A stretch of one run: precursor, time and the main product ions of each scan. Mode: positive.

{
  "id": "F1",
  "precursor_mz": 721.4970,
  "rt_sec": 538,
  "data": [[157.125, 71], [721.495, 999]]
}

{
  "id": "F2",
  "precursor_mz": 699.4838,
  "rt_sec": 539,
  "data": [[117.087, 13], [175.136, 12], [685.400, 11], [699.483, 999]]
}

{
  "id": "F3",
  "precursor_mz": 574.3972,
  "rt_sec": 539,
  "data": [[99.082, 9], [157.124, 8], [553.374, 7], [553.865, 9], [554.370, 8], [572.039, 8], [574.393, 999]]
}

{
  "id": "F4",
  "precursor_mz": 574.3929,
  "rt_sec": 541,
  "data": [[157.124, 14], [553.369, 10], [553.874, 9], [574.393, 999]]
}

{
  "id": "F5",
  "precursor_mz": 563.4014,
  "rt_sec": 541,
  "data": [[99.083, 324], [115.077, 139], [117.092, 138], [157.124, 999], [215.167, 137], [295.191, 207], [353.236, 219], [371.243, 346], [372.246, 126], [411.274, 167], [429.286, 291], [487.324, 171], [527.362, 125], [545.371, 167]]
}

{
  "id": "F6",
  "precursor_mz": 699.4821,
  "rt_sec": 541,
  "data": [[117.094, 14], [175.134, 11], [233.181, 7], [699.482, 999]]
}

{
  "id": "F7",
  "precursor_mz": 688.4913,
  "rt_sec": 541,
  "data": [[117.092, 960], [175.136, 999], [176.140, 236], [186.124, 272], [233.177, 453], [255.162, 263], [313.202, 195], [371.238, 246], [389.256, 340], [447.303, 220], [545.372, 187], [563.382, 205], [621.424, 266], [685.452, 174]]
}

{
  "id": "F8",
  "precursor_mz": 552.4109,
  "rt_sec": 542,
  "data": [[59.054, 55], [99.082, 95], [115.076, 181], [117.094, 182], [157.126, 202], [175.137, 76], [176.142, 46], [550.633, 999]]
}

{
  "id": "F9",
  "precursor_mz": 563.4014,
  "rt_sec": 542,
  "data": [[99.082, 291], [115.077, 271], [117.092, 150], [157.124, 999], [215.167, 124], [295.190, 122], [353.236, 237], [371.243, 291], [411.274, 150], [429.286, 387], [430.292, 118], [469.318, 112], [487.327, 197], [545.373, 134]]
}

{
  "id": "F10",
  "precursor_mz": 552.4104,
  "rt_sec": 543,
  "data": [[59.053, 79], [87.046, 61], [97.066, 67], [99.084, 116], [115.078, 314], [117.093, 736], [118.097, 47], [157.125, 423], [158.128, 87], [175.136, 340], [218.256, 46], [233.177, 127], [550.634, 999]]
}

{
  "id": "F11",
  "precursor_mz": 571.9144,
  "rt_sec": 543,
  "data": [[115.076, 341], [117.095, 167], [157.125, 999], [267.268, 216], [285.283, 241], [487.323, 233], [527.380, 176], [553.372, 982], [553.877, 237], [554.376, 171]]
}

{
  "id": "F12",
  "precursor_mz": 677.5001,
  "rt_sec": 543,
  "data": [[59.054, 64], [87.044, 97], [99.082, 168], [108.089, 114], [115.077, 92], [117.093, 999], [157.125, 173], [158.129, 89], [166.134, 70], [175.134, 740], [176.141, 55], [233.176, 280], [291.219, 62], [675.440, 55]]
}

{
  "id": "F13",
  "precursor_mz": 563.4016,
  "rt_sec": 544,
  "data": [[99.083, 317], [115.077, 226], [157.125, 999], [158.128, 95], [215.168, 169], [295.191, 157], [353.235, 221], [371.244, 320], [411.276, 137], [429.286, 334], [430.289, 145], [469.319, 112], [487.330, 184], [527.363, 91]]
}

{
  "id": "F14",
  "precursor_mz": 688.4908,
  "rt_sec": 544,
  "data": [[117.093, 999], [157.104, 120], [175.134, 573], [233.176, 309], [313.203, 168], [331.208, 176], [371.245, 143], [389.254, 363], [447.299, 388], [505.340, 257], [545.373, 125], [563.383, 217], [621.412, 150], [679.463, 164]]
}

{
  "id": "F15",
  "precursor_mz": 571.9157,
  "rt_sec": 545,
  "data": [[99.083, 351], [157.125, 835], [215.167, 224], [295.187, 140], [313.203, 153], [353.234, 193], [371.247, 358], [429.285, 274], [469.315, 157], [487.328, 202], [528.377, 127], [553.369, 999], [553.872, 832], [554.377, 259]]
}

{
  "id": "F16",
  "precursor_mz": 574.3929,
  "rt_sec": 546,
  "data": [[553.371, 11], [553.874, 5], [574.393, 999]]
}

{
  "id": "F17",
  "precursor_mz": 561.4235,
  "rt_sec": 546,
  "data": [[99.083, 355], [115.079, 127], [157.124, 999], [215.164, 139], [255.162, 102], [295.193, 220], [313.204, 111], [353.236, 169], [371.245, 269], [411.277, 172], [429.291, 225], [487.330, 272], [527.363, 109], [545.366, 162]]
}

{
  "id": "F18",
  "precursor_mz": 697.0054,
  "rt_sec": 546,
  "data": [[117.094, 999], [175.137, 564], [233.178, 321], [313.205, 457], [384.331, 500], [389.262, 856], [505.342, 332], [563.380, 307], [574.392, 403], [621.419, 471], [693.472, 339], [694.754, 778], [695.087, 389], [695.429, 335]]
}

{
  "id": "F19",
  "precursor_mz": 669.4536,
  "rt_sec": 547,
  "data": [[311.298, 33], [669.456, 999]]
}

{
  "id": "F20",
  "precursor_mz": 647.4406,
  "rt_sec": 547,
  "data": [[626.425, 13], [645.495, 14], [647.441, 999]]
}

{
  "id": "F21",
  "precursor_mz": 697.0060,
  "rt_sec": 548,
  "data": [[99.081, 331], [117.094, 257], [447.300, 278], [563.389, 266], [693.626, 250], [694.752, 999], [695.089, 807], [695.429, 507]]
}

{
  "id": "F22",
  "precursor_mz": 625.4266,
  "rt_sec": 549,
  "data": [[331.958, 17], [351.965, 12], [393.976, 28], [413.982, 18], [415.977, 19], [455.992, 23], [475.998, 31], [477.995, 48], [540.011, 116], [541.015, 23], [558.022, 44], [622.035, 999], [623.037, 229], [625.429, 90]]
}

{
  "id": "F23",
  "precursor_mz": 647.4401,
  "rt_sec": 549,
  "data": [[101.063, 40], [647.442, 999]]
}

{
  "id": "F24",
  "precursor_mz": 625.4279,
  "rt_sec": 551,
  "data": [[289.946, 11], [331.957, 15], [393.976, 31], [413.981, 19], [415.976, 22], [455.991, 28], [475.998, 30], [477.993, 52], [540.010, 125], [541.012, 26], [558.021, 44], [622.035, 999], [623.038, 230], [625.427, 216]]
}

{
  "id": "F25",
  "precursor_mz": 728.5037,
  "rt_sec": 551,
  "data": [[115.078, 12], [117.093, 22], [157.125, 11], [175.131, 12], [233.180, 11], [728.504, 999]]
}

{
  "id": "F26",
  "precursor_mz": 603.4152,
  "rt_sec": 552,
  "data": [[115.076, 6], [157.125, 9], [582.391, 8], [582.888, 8], [583.394, 6], [601.407, 5], [603.414, 999]]
}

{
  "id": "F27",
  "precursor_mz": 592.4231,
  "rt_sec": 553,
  "data": [[81.034, 107], [99.083, 342], [115.078, 146], [157.125, 999], [215.167, 149], [233.180, 94], [295.191, 161], [353.234, 167], [371.245, 235], [411.276, 196], [429.287, 299], [469.316, 131], [487.331, 222], [527.358, 139]]
}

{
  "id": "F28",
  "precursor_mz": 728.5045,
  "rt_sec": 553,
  "data": [[117.093, 15], [175.136, 12], [389.252, 6], [728.505, 999]]
}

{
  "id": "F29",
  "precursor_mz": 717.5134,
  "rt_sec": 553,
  "data": [[99.084, 164], [117.093, 999], [157.104, 166], [157.121, 175], [175.135, 647], [233.179, 395], [255.165, 138], [291.220, 148], [313.205, 222], [371.244, 211], [389.256, 151], [429.285, 218], [487.326, 151], [661.453, 166]]
}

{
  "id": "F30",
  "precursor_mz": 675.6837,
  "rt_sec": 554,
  "data": [[97.104, 33], [111.119, 30], [114.094, 30], [128.109, 35], [135.119, 36], [142.125, 28], [149.135, 35], [156.141, 28], [303.309, 120], [304.312, 29], [321.320, 234], [322.322, 56], [338.346, 999], [339.350, 232]]
}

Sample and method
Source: Mus musculus
MS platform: impact
Study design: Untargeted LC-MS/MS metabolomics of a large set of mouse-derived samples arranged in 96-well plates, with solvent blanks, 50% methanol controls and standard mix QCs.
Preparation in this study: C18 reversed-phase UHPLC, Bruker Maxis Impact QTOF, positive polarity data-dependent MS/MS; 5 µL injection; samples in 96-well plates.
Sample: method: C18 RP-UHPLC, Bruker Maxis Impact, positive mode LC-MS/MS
